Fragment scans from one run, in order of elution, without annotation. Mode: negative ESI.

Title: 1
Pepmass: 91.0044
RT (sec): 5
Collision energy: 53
52.2233:78
53.0031:86
53.8613:99
60.3612:92
67.4028:98
68.0154:97
78.5819:100

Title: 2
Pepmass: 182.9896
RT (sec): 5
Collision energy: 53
68.9958:100
112.9871:28

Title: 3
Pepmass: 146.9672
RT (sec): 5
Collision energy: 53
61.9883:100

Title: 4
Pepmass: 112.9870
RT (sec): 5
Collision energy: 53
68.9959:100
112.9872:4

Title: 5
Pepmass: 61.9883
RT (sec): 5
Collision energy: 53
61.9883:100

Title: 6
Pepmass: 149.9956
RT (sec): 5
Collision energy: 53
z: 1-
51.9020:17
55.0784:16
87.1206:20
91.9911:42
106.0052:42
149.9954:100

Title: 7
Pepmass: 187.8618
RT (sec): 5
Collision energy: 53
54.9866:5
60.8875:4
61.9884:100
66.9492:5
91.9911:6
141.8695:52
159.8801:52
187.8616:5

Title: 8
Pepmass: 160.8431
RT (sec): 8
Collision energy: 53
52.3720:8
53.2003:8
54.6968:9
80.1952:9
87.2204:8
91.9924:12
151.3088:10
160.8433:100

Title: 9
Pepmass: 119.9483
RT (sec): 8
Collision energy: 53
61.9883:100

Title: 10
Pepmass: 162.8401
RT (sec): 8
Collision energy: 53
58.9686:2
60.9731:2
61.9883:100
66.0065:3
66.9247:2
162.8407:32

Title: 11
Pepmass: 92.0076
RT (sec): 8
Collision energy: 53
52.9995:80
54.2420:80
55.2568:87
64.3644:88
64.6356:88
69.8119:97
71.2185:91
76.5773:88
77.7046:100
80.4069:93

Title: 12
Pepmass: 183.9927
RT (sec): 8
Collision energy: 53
63.0059:3
68.9958:100
69.9992:52
112.9873:11
113.9904:21
122.9085:4

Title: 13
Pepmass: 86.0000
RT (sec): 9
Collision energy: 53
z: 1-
51.1428:6
53.1866:7
54.5797:6
55.8032:6
61.2524:6
86.0001:100

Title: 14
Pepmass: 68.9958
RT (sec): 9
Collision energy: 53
52.8094:99
54.9357:93
55.5235:88
62.2956:100

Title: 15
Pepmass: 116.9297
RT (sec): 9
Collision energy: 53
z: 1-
73.0298:10
99.9269:100
116.9300:47

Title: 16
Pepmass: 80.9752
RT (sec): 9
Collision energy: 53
60.9123:94
63.5819:94
63.8613:97
65.6452:100

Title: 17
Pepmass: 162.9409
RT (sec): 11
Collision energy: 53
59.9651:3
61.9883:100
82.0654:3
91.9883:4
91.9932:5

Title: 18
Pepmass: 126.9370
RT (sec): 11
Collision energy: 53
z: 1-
58.3838:8
62.4319:8
82.9466:100
100.5628:8
107.2393:8

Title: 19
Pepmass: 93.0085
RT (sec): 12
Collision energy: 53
64.0066:28
65.0145:90
65.9985:44
93.0101:100

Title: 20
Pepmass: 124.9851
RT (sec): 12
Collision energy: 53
61.9884:100
91.9904:5
96.9611:11
106.8598:4

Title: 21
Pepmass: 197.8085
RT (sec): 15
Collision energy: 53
61.9884:77
66.9504:15
68.9959:24
160.8434:27
162.8403:100
197.8093:31

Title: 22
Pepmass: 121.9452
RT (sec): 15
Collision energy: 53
53.4744:3
58.9925:3
61.9883:100
80.7783:3
118.1049:4

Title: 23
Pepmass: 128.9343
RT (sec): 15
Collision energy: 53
51.5676:11
55.3470:12
67.4301:14
73.7956:16
84.9437:100
85.8147:16
91.9906:16
93.4945:13
99.9268:22
118.8170:14

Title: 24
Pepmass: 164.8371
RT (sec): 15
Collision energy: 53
54.1002:23
57.6779:27
58.7035:27
61.9885:56
66.3607:29
94.5924:26
149.6821:27
158.6725:34
164.8380:100

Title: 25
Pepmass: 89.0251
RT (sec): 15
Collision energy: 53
50.4936:14
70.5942:18
72.9680:16
75.0310:17
75.6296:20
79.2922:15
89.0254:100

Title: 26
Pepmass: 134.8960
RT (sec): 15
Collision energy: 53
65.0146:23
91.9909:22
92.0264:21
99.9270:74
112.8763:11
134.8960:100

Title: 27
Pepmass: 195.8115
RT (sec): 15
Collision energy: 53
55.9152:13
65.2917:13
99.2778:13
152.7010:12
160.4598:14
160.8433:100
163.7695:19
195.8120:24

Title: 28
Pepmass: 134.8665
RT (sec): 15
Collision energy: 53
65.0147:10
71.9678:7
92.0263:22
99.9268:56
134.8668:100

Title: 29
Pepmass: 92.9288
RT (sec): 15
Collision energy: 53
64.0068:30
65.0145:100
65.9987:45
92.9288:44

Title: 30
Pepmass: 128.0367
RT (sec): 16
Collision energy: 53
51.5806:33
51.6474:31
57.2033:33
57.8023:40
57.8371:35
60.8055:33
65.4272:33
65.8660:31
69.0860:36
81.1632:31
83.5872:33
91.5071:52
91.9934:42
107.4947:39
128.0370:100

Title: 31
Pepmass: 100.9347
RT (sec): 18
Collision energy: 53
91.9895:73
97.9015:55
100.9349:100

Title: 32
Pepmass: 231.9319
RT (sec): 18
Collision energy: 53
61.0066:4
61.9883:100
70.9750:5
91.9914:9
99.9270:18
115.9224:6

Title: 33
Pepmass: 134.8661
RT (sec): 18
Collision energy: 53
54.9759:6
65.0148:9
82.9457:6
91.9922:10
92.0264:19
99.9270:42
134.8668:100

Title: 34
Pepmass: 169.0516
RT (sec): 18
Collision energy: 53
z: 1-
50.7742:43
60.6223:46
78.7459:51
83.0145:100
86.7118:61
87.9315:60
91.9907:59
94.5906:48

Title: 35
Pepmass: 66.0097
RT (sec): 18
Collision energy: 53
56.2244:2
66.0098:100

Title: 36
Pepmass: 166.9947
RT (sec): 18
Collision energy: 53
53.5189:13
54.2534:13
61.9698:14
68.9958:100
81.1831:17
90.7406:14
91.9918:20
107.5444:16

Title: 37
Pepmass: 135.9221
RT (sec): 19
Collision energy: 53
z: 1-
61.9884:100
69.8445:8
88.7416:7
91.9899:18
94.2167:9

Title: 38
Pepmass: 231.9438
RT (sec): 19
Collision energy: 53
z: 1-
61.9883:100
91.9905:16
99.9269:14
173.7997:6

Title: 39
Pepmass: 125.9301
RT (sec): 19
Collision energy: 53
70.9244:48
87.9000:47
91.9906:44
93.1050:47
125.9307:100

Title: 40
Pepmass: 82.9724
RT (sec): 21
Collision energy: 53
73.0964:100

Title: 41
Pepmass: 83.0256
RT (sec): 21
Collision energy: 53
51.7550:8
60.3725:9
67.1237:9
83.0256:100

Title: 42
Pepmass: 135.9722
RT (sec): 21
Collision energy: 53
61.9884:100
65.0144:5
91.9890:9
100.9264:7
133.8604:7
135.9724:15

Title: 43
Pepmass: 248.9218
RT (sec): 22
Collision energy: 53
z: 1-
51.0102:16
51.0545:16
57.0332:17
61.9885:30
99.9267:100
134.0852:22

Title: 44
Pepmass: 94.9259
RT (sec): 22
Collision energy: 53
61.7884:44
91.9899:61
94.9261:100

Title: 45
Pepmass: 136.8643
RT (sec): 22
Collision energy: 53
65.9987:39
75.0422:22
79.9577:23
91.9907:54
111.0144:24
136.8646:100

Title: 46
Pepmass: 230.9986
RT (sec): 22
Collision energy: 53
59.0297:11
68.9958:100
88.9073:11
91.9923:34
139.0659:14
167.8526:14

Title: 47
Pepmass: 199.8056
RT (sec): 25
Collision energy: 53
61.9884:44
70.9785:32
91.9905:37
117.0552:31
162.8408:66
164.8375:100
172.0956:34
199.8071:45

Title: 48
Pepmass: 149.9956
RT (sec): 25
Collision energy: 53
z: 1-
56.6227:64
91.9911:100
95.3094:73
115.2774:65
137.5805:70

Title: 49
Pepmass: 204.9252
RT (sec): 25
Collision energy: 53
51.5535:8
58.4321:9
61.9883:100
77.5452:11
88.3803:10
91.9905:18
113.3277:10
116.9624:11
162.5230:10
192.6285:9

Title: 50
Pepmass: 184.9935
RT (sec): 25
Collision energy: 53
68.9959:100
69.9996:20
91.9899:29
91.9953:16
116.9231:15

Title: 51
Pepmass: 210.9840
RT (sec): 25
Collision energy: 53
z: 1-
65.9828:71
68.9957:100
76.0107:77
91.9909:86
189.2207:85
203.8799:71

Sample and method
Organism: Mus musculus
Acquired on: Thermo Q Exactive Orbitrap
Study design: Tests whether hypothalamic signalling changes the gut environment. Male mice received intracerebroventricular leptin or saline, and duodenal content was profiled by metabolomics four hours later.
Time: 4 h after injection
Material: duodenum intestinal content
Dose: 3 µg per mouse
Treatment: intracerebroventricular leptin
Sample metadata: chromatography: HILIC; Merck SeQuant ZIC-HILIC (150 x 2.1 mm, 5 µm)
Project: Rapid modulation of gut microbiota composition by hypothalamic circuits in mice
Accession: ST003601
